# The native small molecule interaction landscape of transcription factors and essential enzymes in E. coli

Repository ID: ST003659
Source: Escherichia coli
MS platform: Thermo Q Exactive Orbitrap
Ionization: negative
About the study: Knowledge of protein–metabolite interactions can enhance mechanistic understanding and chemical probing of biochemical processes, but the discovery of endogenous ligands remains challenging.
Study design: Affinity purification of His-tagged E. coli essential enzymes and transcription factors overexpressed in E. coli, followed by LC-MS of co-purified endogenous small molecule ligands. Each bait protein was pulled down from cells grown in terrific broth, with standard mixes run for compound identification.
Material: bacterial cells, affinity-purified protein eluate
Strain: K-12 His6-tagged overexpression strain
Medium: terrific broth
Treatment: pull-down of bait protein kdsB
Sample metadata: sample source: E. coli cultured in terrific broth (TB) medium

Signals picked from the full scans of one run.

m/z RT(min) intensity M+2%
307.195 7.72 2.4e5 -
337.205 7.74 2.9e6 -
295.264 7.74 3.4e5 -
413.196 7.76 2.7e5 -
267.091 7.78 3.3e6 -
251.059 7.78 9.3e5 -
268.090 7.78 4.2e5 -
269.087 7.78 3.5e5 -
283.264 7.82 5.8e7 2
473.282 7.82 3.1e5 -
423.384 7.82 2.1e5 -
125.899 7.82 1.5e5 -
353.215 7.82 1.1e5 -
381.231 7.84 1.9e6 -
417.249 7.85 1.8e5 -
364.270 7.85 1.2e5 -
165.040 7.87 1.1e6 -
425.257 7.87 9.7e5 -
321.210 7.87 8.3e5 -
239.059 7.87 7.2e5 -
313.078 7.90 1.2e6 -
314.077 7.90 2.3e5 -
297.047 7.90 1.9e5 -
315.075 7.90 1.8e5 -
469.283 7.92 6.1e5 -
513.309 7.94 3.0e5 -
163.112 7.98 1.4e5 -
297.279 8.02 1.3e5 -
409.262 8.12 2.2e5 -
311.295 8.22 9.3e5 -
295.122 8.22 5.4e5 -
207.138 8.22 1.6e5 -
375.275 8.24 4.1e5 -
465.430 8.24 2.9e5 -
389.218 8.24 1.4e5 -
341.109 8.29 2.8e5 -
193.071 8.33 4.2e6 -
267.091 8.33 3.4e6 -
165.040 8.33 2.6e6 -
251.059 8.33 8.9e5 -
149.008 8.33 6.4e5 -
194.071 8.33 4.3e5 -
268.090 8.33 4.2e5 -
269.087 8.33 4.0e5 -
166.039 8.33 2.5e5 -
177.040 8.33 2.0e5 -
513.342 8.33 1.8e5 -
557.369 8.33 1.7e5 -
167.037 8.33 1.5e5 -
601.395 8.33 1.4e5 -
364.270 8.35 3.5e5 -
385.259 8.35 2.1e5 -
327.236 8.35 1.1e5 -
329.288 8.37 1.3e7 3
1205.732 8.37 1.7e5 -
205.159 8.39 4.8e6 -
897.549 8.39 1.3e6 16
941.575 8.39 1.3e6 19
853.523 8.39 1.2e6 14
985.601 8.39 1.1e6 21
1029.628 8.39 9.1e5 21
809.497 8.39 8.3e5 -
1073.654 8.39 6.5e5 21
1117.680 8.39 4.8e5 -
765.471 8.39 4.1e5 -
1161.706 8.39 3.3e5 -
721.444 8.39 2.0e5 -
327.309 8.41 1.2e7 3
297.047 8.41 6.3e5 -
301.165 8.43 1.3e5 -
357.283 8.45 2.9e5 -
911.565 8.45 2.2e5 -
955.591 8.45 2.1e5 -
999.617 8.45 1.8e5 -
343.303 8.45 1.3e5 -
345.283 8.47 3.0e5 -
391.234 8.49 4.4e5 -
327.272 8.51 3.2e5 -
449.221 8.51 2.4e5 -
387.275 8.53 1.8e6 -
108.995 8.53 1.5e5 -
401.327 8.53 1.5e5 -
219.175 8.55 1.6e6 -
571.348 8.55 2.0e5 -
463.238 8.55 1.6e5 -
178.843 8.55 1.3e5 -
357.319 8.55 1.1e5 -
150.988 8.59 8.6e5 -
407.265 8.61 1.8e6 -
168.998 8.61 1.2e6 -
403.270 8.61 8.1e5 -
407.293 8.61 7.0e5 -
154.946 8.61 6.0e5 -
404.309 8.61 4.9e5 -
231.087 8.61 3.4e5 -
343.267 8.61 2.6e5 -
447.242 8.61 2.5e5 -
323.154 8.61 2.5e5 -
389.272 8.61 2.3e5 -
333.264 8.61 1.9e5 -
467.286 8.61 1.8e5 -
265.261 8.61 1.4e5 -
390.257 8.61 1.2e5 -
421.281 8.61 1.1e5 -
169.998 8.63 1.3e5 -
339.326 8.67 2.6e5 -
155.001 8.67 1.3e5 -
329.251 8.68 6.4e5 -
408.267 8.68 4.1e5 -
226.986 8.68 3.3e5 -
432.297 8.68 3.1e5 -
478.328 8.68 2.5e5 -
481.283 8.68 2.4e5 -
437.240 8.68 1.6e5 -
401.291 8.68 1.4e5 -
168.019 8.68 1.2e5 -
714.508 8.68 1.2e5 -
173.956 8.68 1.2e5 -
551.343 8.68 1.1e5 -
688.492 8.70 6.4e5 -
464.275 8.70 3.9e5 -
507.478 8.70 2.9e5 -
555.302 8.70 2.6e5 -
405.286 8.72 3.8e7 5
331.267 8.72 4.7e6 2
479.304 8.72 2.7e6 10
403.306 8.72 1.9e6 -
465.252 8.72 9.8e5 12
167.019 8.72 8.6e5 -
483.263 8.72 6.6e5 -
461.294 8.72 5.1e5 -
169.031 8.72 3.7e5 -
419.301 8.72 3.1e5 -
419.265 8.72 3.1e5 -
433.316 8.72 3.0e5 -
443.242 8.72 2.9e5 -
467.231 8.72 2.3e5 -
385.296 8.72 2.0e5 -
541.250 8.72 2.0e5 -
662.476 8.72 1.7e5 -
203.092 8.72 1.6e5 -
341.160 8.72 1.4e5 -
449.294 8.74 3.7e5 -
367.197 8.74 2.6e5 -
465.270 8.74 2.5e5 -
295.122 8.74 2.2e5 -
321.192 8.74 2.2e5 -
193.071 8.74 2.0e5 -
175.060 8.74 1.6e5 -
409.245 8.74 1.4e5 -
408.285 8.80 5.2e5 -
715.591 8.80 1.8e5 -
523.239 8.80 1.7e5 -
697.291 8.86 1.8e6 -
681.296 8.86 1.2e6 -
447.133 8.86 6.0e5 -
477.325 8.88 6.0e5 -
433.244 8.92 1.8e5 -
376.260 8.94 1.3e5 -
203.055 8.96 1.3e5 -
470.260 8.96 1.3e5 -
265.033 8.97 1.8e5 -
451.037 8.97 1.1e5 -
484.264 8.99 2.0e5 -
355.176 8.99 1.3e5 -
375.257 9.03 6.5e5 -
793.569 9.03 4.2e5 -
454.272 9.03 2.3e5 -
702.508 9.03 1.8e5 -
291.144 9.03 1.7e5 -
535.312 9.03 1.4e5 -
641.572 9.03 1.3e5 -
451.548 9.03 1.3e5 -
503.226 9.03 1.3e5 -
275.150 9.03 1.2e5 -
171.084 9.03 1.2e5 -
116.933 9.09 4.7e5 -
250.144 9.11 2.9e5 -
230.103 9.11 1.4e5 -
194.045 9.13 1.2e5 -
379.269 9.17 1.9e5 -
195.102 9.17 1.3e5 -
425.231 9.23 1.2e5 -
378.276 9.24 1.2e6 -
501.229 9.24 2.9e5 -
512.259 9.24 2.7e5 -
375.202 9.24 1.4e5 -
265.259 9.26 1.5e5 -
226.071 9.26 1.2e5 -
199.133 9.26 1.1e5 -
138.018 9.28 1.2e5 -
227.165 9.30 1.3e5 -
453.270 9.32 9.0e5 -
465.270 9.32 1.8e5 -
715.591 9.32 1.2e5 -
123.007 9.32 1.2e5 -
134.864 9.32 1.2e5 -
511.257 9.34 7.1e5 -
435.260 9.34 7.1e5 -
391.288 9.34 4.6e5 -
379.279 9.34 1.9e5 -
445.241 9.34 1.4e5 -
367.243 9.36 3.2e5 -
387.166 9.36 1.5e5 -
248.080 9.36 1.4e5 -
677.548 9.36 1.2e5 -
587.255 9.36 1.1e5 -
191.107 9.36 1.1e5 -
265.031 9.44 2.2e5 -
216.095 9.44 1.3e5 -
825.107 9.46 4.8e5 -
603.306 9.46 1.8e5 -
665.298 9.50 1.4e5 -
673.443 9.50 1.4e5 -
214.024 9.57 1.3e5 -
586.278 9.61 1.3e5 -
533.333 9.61 1.3e5 -
451.545 9.65 1.7e5 -
724.330 9.75 1.6e5 -
714.300 9.82 1.4e5 -
659.294 9.86 1.3e5 -
657.316 9.86 1.2e5 -
